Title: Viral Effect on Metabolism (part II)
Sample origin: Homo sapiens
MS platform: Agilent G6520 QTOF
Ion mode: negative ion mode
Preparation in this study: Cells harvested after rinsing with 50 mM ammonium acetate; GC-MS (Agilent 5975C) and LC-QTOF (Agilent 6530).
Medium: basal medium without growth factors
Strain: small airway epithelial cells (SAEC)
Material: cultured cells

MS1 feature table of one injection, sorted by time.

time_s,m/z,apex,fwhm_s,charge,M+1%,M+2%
1366,225.078,2.5e3,8,-,-,-
1366,393.189,1.8e3,7,-,-,-
1370,234.050,1.7e3,53,-,-,-
1372,318.889,2.7e3,70,-,-,-
1372,263.041,2.3e3,51,-,-,-
1372,225.074,1.8e3,8,-,-,-
1374,196.906,2.6e3,30,-,-,-
1377,192.905,3.5e3,400,-,-,-
1379,276.931,1.9e3,52,-,-,-
1379,475.303,1.8e3,61,-,-,-
1381,225.079,2.5e3,11,-,-,-
1381,196.925,2.3e3,7,-,-,-
1382,439.877,2.7e3,43,-,-,-
1383,571.240,1.8e3,162,-,-,-
1385,255.027,3.4e3,13,-,-,-
1385,120.035,2.9e3,94,-,-,-
1385,354.859,1.9e3,106,-,-,-
1386,249.037,3.2e3,21,-,-,-
1387,211.065,1.9e3,89,-,-,-
1389,195.941,2.8e3,398,-,-,-
1389,276.934,1.9e3,23,-,-,-
1390,232.179,1.9e3,43,-,-,-
1391,198.957,3.7e3,150,-,-,-
1391,215.037,1.9e3,99,-,-,-
1392,358.881,5.4e3,327,-,-,-
1394,138.987,2.1e3,46,-,-,-
1395,254.959,3.6e3,142,-,-,-
1395,418.253,2.0e3,76,-,-,-
1396,314.879,3.3e3,78,-,-,-
1396,325.028,2.3e3,158,-,-,-
1396,256.960,2.1e3,123,-,-,-
1398,225.073,2.0e3,14,-,-,-
1401,196.935,2.4e3,33,-,-,-
1401,288.910,1.9e3,31,-,-,-
1402,473.277,2.8e3,137,-,-,-
1402,234.051,1.7e3,25,-,-,-
1405,314.876,2.9e3,9,-,-,-
1406,267.147,1.8e3,90,-,-,-
1407,325.031,2.3e3,21,-,-,-
1407,276.886,1.8e3,58,-,-,-
1408,120.036,2.7e3,22,-,-,-
1410,130.996,2.7e3,116,-,-,-
1412,357.997,1.7e3,93,-,-,-
1414,418.249,1.9e3,16,-,-,-
1416,225.075,2.0e3,21,-,-,-
1418,286.102,2.2e3,61,-,-,-
1418,269.047,1.8e3,27,-,-,-
1419,297.202,2.4e3,164,-,-,-
1421,297.030,2.9e3,139,-,-,-
1423,188.941,1.8e3,17,-,-,-
1424,288.910,2.2e3,31,-,-,-
1425,314.878,3.5e3,4,-,-,-
1426,235.045,4.4e3,360,1,16,-
1427,380.903,4.2e3,281,-,-,-
1427,286.100,2.5e3,97,-,-,-
1427,263.043,2.3e3,26,-,-,-
1427,339.032,1.9e3,44,-,-,-
1428,270.934,2.2e3,183,-,-,-
1432,196.933,2.2e3,22,-,-,-
1433,249.037,3.2e3,46,-,-,-
1435,287.046,2.1e3,153,-,-,-
1438,297.028,2.7e3,7,-,-,-
1439,208.937,5.1e3,275,-,-,-
1439,195.034,3.4e3,206,-,-,-
1441,435.285,2.5e3,26,-,-,-
1441,519.850,1.8e3,189,-,-,-
1442,225.078,2.3e3,20,-,-,-
1442,263.044,1.8e3,8,-,-,-
1443,276.931,1.9e3,56,-,-,-
1445,257.927,5.7e3,304,-,-,-
1446,256.961,2.3e3,104,-,-,-
1446,357.998,2.1e3,182,-,-,-
1447,374.854,2.0e3,40,-,-,-
1447,311.027,1.7e3,27,-,-,-
1449,196.936,2.4e3,16,-,-,-
1450,306.078,2.0e3,109,-,-,-
1450,307.021,1.9e3,20,-,-,-
1451,276.930,2.0e3,5,-,-,-
1453,176.981,3.8e3,86,-,-,-
1453,249.033,3.4e3,10,-,-,-
1453,288.910,2.2e3,26,-,-,-
1453,275.104,2.1e3,8,-,-,-
1453,517.853,2.0e3,215,-,-,-
1453,339.031,1.8e3,24,-,-,-
1454,260.921,3.3e3,254,-,-,-
1454,404.982,1.9e3,43,-,-,-
1455,180.995,2.7e3,144,-,-,-
1457,249.038,3.3e3,16,-,-,-
1457,955.975,2.0e3,131,-,-,-
1457,983.997,1.8e3,38,-,-,-
1458,284.267,2.1e3,9,-,-,-
1458,276.933,1.7e3,20,-,-,-
1460,475.302,2.0e3,101,-,-,-
1460,175.960,1.7e3,38,-,-,-
1461,255.025,3.5e3,231,-,-,-
1463,441.873,2.6e3,229,-,-,-
1463,263.041,2.3e3,34,-,-,-
1464,196.934,2.2e3,7,-,-,-
1465,389.020,2.0e3,141,-,-,-
1465,276.929,1.9e3,11,-,-,-
